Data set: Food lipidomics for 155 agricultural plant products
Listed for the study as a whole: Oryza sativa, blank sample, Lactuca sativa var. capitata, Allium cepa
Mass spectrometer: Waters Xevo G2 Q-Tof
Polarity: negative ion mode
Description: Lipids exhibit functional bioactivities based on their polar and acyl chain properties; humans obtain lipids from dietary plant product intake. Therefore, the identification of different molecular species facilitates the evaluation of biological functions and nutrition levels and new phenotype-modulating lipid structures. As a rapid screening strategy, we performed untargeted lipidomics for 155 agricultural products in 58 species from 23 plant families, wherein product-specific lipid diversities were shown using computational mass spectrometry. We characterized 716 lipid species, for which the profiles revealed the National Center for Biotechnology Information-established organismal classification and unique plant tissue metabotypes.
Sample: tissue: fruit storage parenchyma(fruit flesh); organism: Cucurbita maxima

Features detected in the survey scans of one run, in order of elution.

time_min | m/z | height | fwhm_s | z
7.60 | 138.024 | 5.4e2 | 2 | -
7.60 | 956.769 | 1.8e2 | 2 | -
7.60 | 789.400 | 4.1e2 | 2 | -
7.60 | 142.885 | 3.7e2 | 4 | -
7.61 | 694.456 | 3.5e2 | 1 | -
7.61 | 729.407 | 3.3e2 | 2 | -
7.62 | 324.715 | 1.9e2 | 2 | -
7.63 | 120.052 | 3.8e2 | 1 | -
7.63 | 195.813 | 6.8e2 | 6 | -
7.63 | 322.715 | 4.9e2 | 2 | -
7.63 | 144.879 | 4.1e2 | 2 | -
7.63 | 199.804 | 4.0e2 | 1 | -
7.64 | 767.425 | 5.9e2 | 2 | -
7.64 | 737.441 | 2.5e2 | 3 | -
7.64 | 728.408 | 2.5e2 | 2 | -
7.65 | 791.411 | 5.4e2 | 1 | -
7.65 | 692.434 | 5.3e2 | 2 | -
7.65 | 756.450 | 2.6e2 | 3 | 1
7.65 | 769.436 | 2.5e2 | 2 | -
7.65 | 672.476 | 6.7e2 | 3 | 1
7.65 | 128.038 | 2.0e2 | 1 | -
7.66 | 106.041 | 4.4e2 | 2 | -
7.66 | 727.417 | 2.2e2 | 3 | -
7.67 | 221.842 | 5.0e2 | 1 | -
7.67 | 761.451 | 2.0e2 | 2 | -
7.67 | 160.842 | 3.1e2 | 2 | -
7.67 | 733.466 | 1.9e2 | 2 | -
7.67 | 320.719 | 5.7e2 | 3 | -
7.67 | 789.405 | 5.2e2 | 2 | 1
7.67 | 144.881 | 4.2e2 | 3 | -
7.68 | 195.811 | 6.0e2 | 1 | -
7.68 | 112.999 | 2.0e2 | 3 | -
7.68 | 870.634 | 1.9e2 | 2 | -
7.68 | 697.479 | 5.6e2 | 3 | -
7.68 | 324.716 | 3.6e2 | 4 | -
7.69 | 749.398 | 2.0e2 | 2 | -
7.70 | 791.428 | 3.7e2 | 3 | -
7.70 | 694.462 | 6.2e2 | 2 | -
7.70 | 947.744 | 2.0e2 | 1 | -
7.71 | 322.706 | 6.4e2 | 2 | -
7.71 | 136.049 | 4.2e2 | 3 | -
7.71 | 957.778 | 3.8e2 | 4 | -
7.71 | 754.446 | 3.8e2 | 4 | -
7.71 | 187.945 | 1.9e2 | 1 | -
7.71 | 767.425 | 5.4e2 | 3 | -
7.71 | 695.477 | 4.5e2 | 2 | -
7.71 | 768.442 | 2.4e2 | 2 | -
7.71 | 673.470 | 2.1e2 | 2 | -
7.72 | 122.038 | 2.2e2 | 1 | -
7.72 | 195.815 | 6.2e2 | 2 | -
7.72 | 672.477 | 3.2e2 | 2 | -
7.72 | 695.467 | 6.5e2 | 2 | -
7.72 | 769.436 | 3.8e2 | 2 | -
7.72 | 150.068 | 3.4e2 | 1 | -
7.73 | 958.776 | 2.5e2 | 1 | -
7.73 | 318.720 | 2.2e2 | 2 | -
7.73 | 182.838 | 1.8e2 | 2 | -
7.73 | 692.441 | 6.3e2 | 11 | -
7.73 | 755.450 | 2.0e2 | 2 | -
7.73 | 221.844 | 1.9e2 | 2 | -
7.74 | 106.040 | 2.1e2 | 3 | -
7.75 | 322.718 | 4.2e2 | 2 | -
7.75 | 733.439 | 3.6e2 | 3 | -
7.75 | 790.411 | 2.8e2 | 2 | -
7.75 | 127.051 | 2.0e2 | 2 | -
7.75 | 293.178 | 2.6e2 | 2 | -
7.75 | 727.401 | 2.4e2 | 2 | -
7.76 | 123.058 | 4.9e2 | 1 | -
7.76 | 485.287 | 2.9e2 | 1 | -
7.76 | 696.468 | 3.9e2 | 2 | -
7.77 | 195.812 | 6.1e2 | 4 | -
7.77 | 134.034 | 2.2e2 | 5 | -
7.78 | 732.442 | 3.9e2 | 2 | -
7.78 | 182.839 | 2.9e2 | 2 | -
7.78 | 958.785 | 2.0e2 | 3 | -
7.79 | 694.463 | 5.4e2 | 2 | -
7.79 | 792.417 | 3.6e2 | 4 | -
7.79 | 739.451 | 2.7e2 | 3 | -
7.79 | 756.425 | 2.2e2 | 2 | -
7.80 | 122.037 | 3.8e2 | 2 | -
7.80 | 160.844 | 3.2e2 | 2 | -
7.80 | 789.404 | 4.5e2 | 4 | -
7.80 | 769.433 | 2.8e2 | 2 | -
7.80 | 768.428 | 2.2e2 | 2 | -
7.80 | 733.440 | 2.0e2 | 3 | -
7.80 | 793.443 | 2.0e2 | 3 | -
7.81 | 754.436 | 4.2e2 | 3 | -
7.81 | 124.055 | 2.2e2 | 2 | -
7.81 | 144.876 | 3.7e2 | 1 | -
7.81 | 199.806 | 3.6e2 | 4 | -
7.81 | 142.883 | 3.1e2 | 11 | -
7.81 | 727.411 | 3.0e2 | 3 | -
7.81 | 769.420 | 2.6e2 | 3 | -
7.82 | 790.408 | 2.2e2 | 4 | -
7.82 | 969.773 | 4.7e2 | 3 | -
7.83 | 673.465 | 3.1e2 | 3 | -
7.84 | 199.804 | 5.7e2 | 2 | -
7.84 | 697.481 | 4.1e2 | 3 | -
7.84 | 121.040 | 2.1e2 | 4 | -
7.84 | 122.037 | 2.1e2 | 4 | -
7.84 | 107.027 | 2.0e2 | 2 | -
7.85 | 134.036 | 2.6e2 | 2 | -
7.85 | 106.043 | 3.8e2 | 1 | -
7.85 | 791.428 | 2.8e2 | 1 | -
7.85 | 732.455 | 2.6e2 | 2 | -
7.85 | 751.421 | 2.5e2 | 3 | -
7.85 | 698.499 | 1.8e2 | 2 | -
7.86 | 162.837 | 2.8e2 | 3 | -
7.86 | 727.396 | 2.2e2 | 3 | -
7.86 | 737.418 | 2.5e2 | 1 | -
7.87 | 769.438 | 2.7e2 | 3 | -
7.87 | 187.950 | 1.9e2 | 1 | -
7.88 | 162.842 | 2.0e2 | 4 | -
7.89 | 697.476 | 5.2e2 | 2 | -
7.89 | 767.422 | 4.5e2 | 3 | -
7.89 | 797.460 | 3.1e2 | 1 | -
7.89 | 768.412 | 2.9e2 | 2 | -
7.89 | 169.877 | 1.9e2 | 2 | -
7.89 | 791.407 | 1.9e2 | 1 | -
7.89 | 694.457 | 6.5e2 | 5 | -
7.89 | 257.821 | 5.2e2 | 1 | -
7.90 | 123.057 | 4.9e2 | 3 | -
7.90 | 790.386 | 2.0e2 | 2 | -
7.91 | 107.025 | 2.3e2 | 1 | -
7.91 | 128.035 | 2.1e2 | 2 | -
7.91 | 146.881 | 1.8e2 | 2 | -
7.92 | 124.051 | 3.1e2 | 2 | -
7.92 | 221.844 | 3.1e2 | 3 | -
7.92 | 150.072 | 1.9e2 | 2 | -
7.93 | 144.877 | 5.5e2 | 2 | -
7.93 | 732.448 | 3.9e2 | 3 | -
7.93 | 727.408 | 2.9e2 | 1 | -
7.93 | 963.772 | 1.8e2 | 1 | -
7.94 | 791.425 | 2.3e2 | 3 | -
7.94 | 672.464 | 7.0e2 | 6 | -
7.94 | 971.796 | 6.3e2 | 4 | 1
7.94 | 961.760 | 3.3e2 | 4 | -
7.94 | 160.846 | 2.2e2 | 2 | -
7.95 | 696.478 | 2.5e2 | 4 | -
7.96 | 182.841 | 2.2e2 | 3 | -
7.96 | 322.717 | 6.0e2 | 1 | -
7.96 | 754.431 | 3.6e2 | 2 | -
7.97 | 789.393 | 4.0e2 | 2 | -
7.97 | 485.283 | 2.4e2 | 2 | -
7.98 | 769.429 | 3.3e2 | 3 | -
7.98 | 732.443 | 4.9e2 | 1 | -
7.99 | 729.431 | 2.2e2 | 3 | -
7.99 | 972.776 | 4.1e2 | 2 | -
7.99 | 169.879 | 1.9e2 | 2 | -
8.00 | 216.909 | 3.1e2 | 2 | -
8.00 | 753.400 | 3.2e2 | 1 | -
8.01 | 971.787 | 3.8e2 | 1 | -
8.01 | 142.882 | 2.0e2 | 2 | -
8.01 | 322.720 | 4.4e2 | 2 | -
8.01 | 139.010 | 2.6e2 | 3 | -
8.01 | 182.835 | 2.5e2 | 1 | -
8.01 | 187.943 | 2.4e2 | 2 | -
8.01 | 106.039 | 2.0e2 | 4 | -
8.01 | 789.399 | 3.6e2 | 5 | -
8.01 | 791.415 | 2.9e2 | 2 | -
8.01 | 756.447 | 2.8e2 | 2 | -
8.01 | 124.053 | 2.5e2 | 2 | -
8.01 | 120.058 | 1.9e2 | 3 | -
8.01 | 181.937 | 1.8e2 | 2 | -
8.02 | 123.055 | 2.2e2 | 5 | -
8.02 | 130.041 | 1.8e2 | 2 | -
8.02 | 767.410 | 3.3e2 | 2 | -
8.03 | 727.404 | 3.2e2 | 1 | -
8.03 | 146.879 | 2.0e2 | 3 | -
8.04 | 187.941 | 5.5e2 | 1 | -
8.04 | 791.403 | 2.6e2 | 1 | -
8.04 | 756.435 | 2.8e2 | 2 | -
8.04 | 699.501 | 2.0e2 | 1 | -
8.05 | 142.886 | 2.5e2 | 5 | -
8.05 | 106.036 | 2.1e2 | 2 | -
8.05 | 144.882 | 4.1e2 | 2 | -
8.05 | 320.724 | 2.6e2 | 1 | -
8.06 | 751.413 | 2.7e2 | 1 | -
8.07 | 219.845 | 2.8e2 | 3 | -
8.07 | 142.883 | 4.1e2 | 2 | -
8.07 | 727.412 | 3.8e2 | 1 | -
8.07 | 759.426 | 2.1e2 | 3 | -
8.08 | 847.366 | 2.0e2 | 2 | -
8.08 | 195.812 | 5.1e2 | 5 | -
8.08 | 694.448 | 4.8e2 | 3 | -
8.08 | 697.476 | 4.6e2 | 3 | -
8.08 | 672.483 | 4.4e2 | 3 | -
8.08 | 791.392 | 3.0e2 | 3 | -
8.08 | 127.055 | 2.6e2 | 2 | -
8.08 | 221.847 | 1.8e2 | 2 | -
8.09 | 737.436 | 2.4e2 | 1 | -
8.09 | 790.413 | 2.8e2 | 2 | -
8.09 | 322.716 | 3.7e2 | 1 | -
8.10 | 756.433 | 2.3e2 | 3 | -
8.11 | 146.876 | 2.6e2 | 1 | -
8.11 | 181.938 | 2.2e2 | 1 | -
8.11 | 123.058 | 4.8e2 | 1 | -
8.11 | 136.053 | 2.3e2 | 3 | -
8.11 | 485.281 | 3.5e2 | 3 | -
8.11 | 142.887 | 3.2e2 | 2 | -
8.12 | 197.811 | 6.2e2 | 3 | -
8.12 | 146.965 | 3.0e2 | 2 | -
8.12 | 985.824 | 2.7e2 | 1 | -
8.12 | 699.483 | 2.3e2 | 2 | -
8.13 | 791.425 | 3.0e2 | 2 | -
8.13 | 320.716 | 2.7e2 | 3 | -
8.13 | 182.835 | 4.0e2 | 1 | -
8.13 | 124.051 | 2.8e2 | 1 | -
8.13 | 221.842 | 2.5e2 | 3 | -
8.13 | 138.019 | 1.9e2 | 3 | -
8.14 | 789.390 | 5.5e2 | 1 | -
8.14 | 672.470 | 3.8e2 | 3 | -
8.14 | 694.457 | 5.2e2 | 9 | -
8.14 | 767.421 | 3.2e2 | 1 | -
8.14 | 696.467 | 3.1e2 | 2 | -
8.14 | 698.484 | 2.6e2 | 3 | -
8.14 | 324.715 | 1.9e2 | 4 | -
8.15 | 737.443 | 1.9e2 | 1 | -
8.16 | 732.447 | 3.2e2 | 2 | -
8.16 | 986.823 | 2.5e2 | 2 | -
8.17 | 697.481 | 5.1e2 | 5 | -
8.17 | 322.715 | 3.4e2 | 3 | -
8.17 | 985.804 | 2.5e2 | 3 | -
8.17 | 160.842 | 2.4e2 | 1 | -
8.17 | 134.035 | 3.0e2 | 4 | -
8.18 | 142.883 | 4.0e2 | 4 | -
8.18 | 187.942 | 3.3e2 | 4 | -
8.18 | 729.405 | 2.9e2 | 2 | -
8.18 | 733.446 | 2.1e2 | 6 | -
8.18 | 162.842 | 2.1e2 | 2 | -
8.19 | 199.809 | 6.8e2 | 2 | -
8.19 | 257.821 | 2.0e2 | 5 | -
8.20 | 767.408 | 3.4e2 | 2 | -
8.20 | 219.847 | 4.3e2 | 3 | -
8.20 | 320.719 | 3.1e2 | 2 | -
8.20 | 216.913 | 2.6e2 | 2 | -
8.20 | 755.440 | 2.5e2 | 6 | -
8.20 | 756.445 | 2.5e2 | 4 | -
8.20 | 789.405 | 5.0e2 | 1 | -
8.20 | 791.412 | 3.3e2 | 2 | -
8.21 | 694.436 | 6.8e2 | 3 | -
8.21 | 672.464 | 3.8e2 | 3 | -
8.21 | 110.039 | 2.8e2 | 3 | -
8.22 | 699.491 | 4.3e2 | 2 | -
8.22 | 127.051 | 2.8e2 | 1 | -
8.22 | 201.804 | 2.6e2 | 1 | -
8.22 | 144.884 | 5.1e2 | 5 | -
8.22 | 124.053 | 4.0e2 | 2 | -
8.22 | 696.474 | 2.2e2 | 2 | -
8.22 | 130.044 | 1.8e2 | 5 | -
8.23 | 182.840 | 1.9e2 | 2 | -
8.23 | 201.961 | 1.9e2 | 3 | -
8.23 | 767.420 | 2.9e2 | 2 | -
8.24 | 755.427 | 2.9e2 | 3 | -
8.24 | 324.713 | 2.2e2 | 4 | -
8.24 | 125.035 | 2.6e2 | 2 | -
8.25 | 199.807 | 3.9e2 | 2 | -
8.25 | 139.010 | 2.6e2 | 2 | -
8.25 | 136.057 | 2.4e2 | 2 | -
8.25 | 146.876 | 2.1e2 | 2 | -
8.25 | 195.808 | 6.0e2 | 3 | -
8.25 | 137.033 | 3.8e2 | 1 | -
8.26 | 187.949 | 2.4e2 | 3 | -
8.26 | 672.467 | 5.8e2 | 2 | -
8.29 | 199.804 | 3.7e2 | 2 | -
8.29 | 791.428 | 3.1e2 | 2 | -
8.29 | 219.845 | 2.9e2 | 2 | -
8.29 | 696.479 | 1.8e2 | 1 | -
8.29 | 694.445 | 5.9e2 | 2 | -
8.29 | 732.444 | 5.4e2 | 2 | -
8.30 | 123.056 | 3.7e2 | 2 | -
8.30 | 112.998 | 3.4e2 | 1 | -
8.30 | 322.712 | 2.5e2 | 2 | -
8.30 | 812.382 | 2.0e2 | 2 | -
8.30 | 127.053 | 2.6e2 | 1 | -
8.31 | 756.452 | 3.9e2 | 3 | -
8.31 | 142.881 | 2.9e2 | 1 | -
8.31 | 119.950 | 2.2e2 | 1 | -
8.31 | 672.478 | 5.3e2 | 4 | -
8.31 | 789.392 | 3.4e2 | 3 | -
8.32 | 199.808 | 5.6e2 | 2 | -
8.32 | 755.440 | 3.3e2 | 3 | -
8.33 | 697.487 | 6.2e2 | 6 | -
8.33 | 696.468 | 3.1e2 | 3 | -
8.33 | 199.804 | 2.5e2 | 1 | -
8.33 | 123.060 | 3.6e2 | 2 | -
8.34 | 770.422 | 1.9e2 | 2 | -
8.34 | 322.718 | 5.3e2 | 2 | -
8.34 | 320.719 | 4.6e2 | 2 | -
8.34 | 107.021 | 2.1e2 | 2 | -
8.35 | 195.814 | 6.6e2 | 5 | -
8.35 | 791.411 | 5.1e2 | 2 | -
8.35 | 219.851 | 2.9e2 | 3 | -
8.35 | 160.846 | 1.9e2 | 3 | -
8.35 | 793.433 | 2.7e2 | 2 | -
8.35 | 162.838 | 2.4e2 | 2 | -
8.35 | 727.420 | 2.1e2 | 2 | -
8.36 | 106.041 | 3.7e2 | 2 | -
8.36 | 187.946 | 2.0e2 | 3 | -
8.36 | 324.712 | 3.3e2 | 5 | -
8.37 | 768.432 | 2.5e2 | 2 | -
8.37 | 219.846 | 2.4e2 | 2 | -
8.37 | 182.839 | 2.0e2 | 1 | -
8.37 | 144.884 | 4.1e2 | 1 | -
8.37 | 142.882 | 3.1e2 | 5 | -
8.37 | 221.844 | 2.5e2 | 3 | -
8.38 | 697.486 | 3.2e2 | 2 | -
8.38 | 756.435 | 1.9e2 | 1 | -
8.38 | 791.429 | 5.6e2 | 3 | -
8.39 | 322.714 | 3.4e2 | 3 | -
8.39 | 176.904 | 3.6e2 | 2 | -
8.39 | 729.431 | 2.3e2 | 3 | -
8.40 | 221.847 | 1.9e2 | 2 | -
8.41 | 789.404 | 4.8e2 | 5 | 1
8.41 | 221.840 | 2.5e2 | 3 | -
8.41 | 793.418 | 2.3e2 | 2 | -
8.41 | 148.053 | 2.0e2 | 2 | -
8.42 | 694.447 | 3.9e2 | 3 | -
8.42 | 791.414 | 3.2e2 | 3 | -
8.42 | 187.943 | 2.4e2 | 3 | -
8.42 | 123.056 | 3.9e2 | 3 | -
8.42 | 127.051 | 3.5e2 | 2 | -
8.42 | 673.474 | 2.4e2 | 3 | -
8.43 | 732.447 | 6.0e2 | 2 | -
8.43 | 124.053 | 3.3e2 | 3 | -
8.43 | 758.459 | 3.0e2 | 1 | -
8.43 | 754.429 | 2.8e2 | 7 | -
8.43 | 106.042 | 2.2e2 | 2 | -
8.43 | 144.886 | 5.2e2 | 1 | -
8.44 | 199.810 | 3.5e2 | 2 | -
8.44 | 696.475 | 2.7e2 | 1 | -
8.44 | 698.497 | 2.4e2 | 2 | -
8.45 | 737.444 | 3.2e2 | 1 | -
8.45 | 485.282 | 1.9e2 | 3 | -
8.45 | 139.008 | 2.4e2 | 2 | -
8.45 | 697.475 | 4.0e2 | 4 | -
8.46 | 219.849 | 2.4e2 | 3 | -
8.46 | 729.407 | 2.2e2 | 2 | -
8.46 | 697.486 | 3.5e2 | 4 | -
8.46 | 160.841 | 3.5e2 | 1 | -
8.46 | 136.051 | 2.0e2 | 1 | -
8.47 | 199.805 | 5.8e2 | 3 | -
8.47 | 162.840 | 2.0e2 | 7 | -
8.47 | 769.433 | 4.2e2 | 3 | -
8.48 | 695.461 | 5.9e2 | 5 | -
8.48 | 755.442 | 2.9e2 | 4 | -
8.48 | 127.055 | 2.2e2 | 5 | -
8.49 | 694.450 | 4.1e2 | 2 | -
8.49 | 485.289 | 3.5e2 | 3 | -
8.49 | 150.066 | 2.6e2 | 2 | -
8.49 | 791.412 | 3.5e2 | 3 | -
8.49 | 812.388 | 3.3e2 | 1 | -
8.49 | 324.718 | 2.5e2 | 2 | -
8.50 | 216.911 | 2.5e2 | 5 | -
8.50 | 320.712 | 3.3e2 | 2 | -
8.50 | 769.436 | 3.1e2 | 3 | -
8.51 | 139.007 | 4.0e2 | 2 | -
8.51 | 694.460 | 3.5e2 | 2 | -
8.51 | 732.432 | 3.1e2 | 2 | -
8.52 | 107.027 | 1.9e2 | 5 | -
8.53 | 127.049 | 2.3e2 | 1 | -
8.53 | 144.885 | 5.2e2 | 3 | -
8.53 | 199.803 | 3.2e2 | 4 | -
8.53 | 322.715 | 3.1e2 | 3 | -
8.53 | 791.428 | 2.9e2 | 2 | -
8.53 | 767.437 | 2.9e2 | 2 | -
8.53 | 768.422 | 2.9e2 | 2 | -
8.53 | 142.882 | 2.9e2 | 8 | -
8.54 | 160.843 | 4.4e2 | 2 | -
8.54 | 106.043 | 2.5e2 | 4 | -
8.54 | 130.044 | 1.9e2 | 3 | -
8.55 | 728.418 | 1.9e2 | 1 | -
8.56 | 320.715 | 5.0e2 | 2 | -
8.57 | 146.968 | 2.8e2 | 1 | -
8.57 | 148.052 | 2.7e2 | 2 | -
8.57 | 698.492 | 1.8e2 | 3 | -
8.57 | 767.425 | 4.6e2 | 1 | -
8.57 | 124.052 | 1.9e2 | 3 | -
8.58 | 113.042 | 2.0e2 | 2 | -
8.58 | 790.406 | 2.1e2 | 3 | -
8.59 | 729.417 | 2.7e2 | 2 | -
8.59 | 324.715 | 2.3e2 | 3 | -
8.59 | 754.429 | 3.5e2 | 2 | -
8.60 | 226.901 | 3.9e2 | 2 | -
8.60 | 737.439 | 2.6e2 | 1 | -
8.60 | 812.388 | 5.7e2 | 2 | -
8.60 | 199.808 | 3.0e2 | 2 | -
8.60 | 769.424 | 2.4e2 | 3 | -
8.60 | 100.936 | 2.1e2 | 2 | -
8.61 | 322.720 | 5.1e2 | 3 | -
8.61 | 136.055 | 2.6e2 | 3 | -
8.61 | 123.059 | 3.2e2 | 3 | -
8.61 | 755.437 | 2.3e2 | 3 | -
8.62 | 789.401 | 3.0e2 | 2 | -
8.62 | 732.446 | 3.0e2 | 2 | -
8.63 | 694.453 | 5.2e2 | 2 | -
8.63 | 727.410 | 3.2e2 | 3 | -
8.63 | 113.038 | 2.0e2 | 1 | -
8.64 | 791.427 | 2.8e2 | 1 | -
8.64 | 144.885 | 4.5e2 | 2 | -
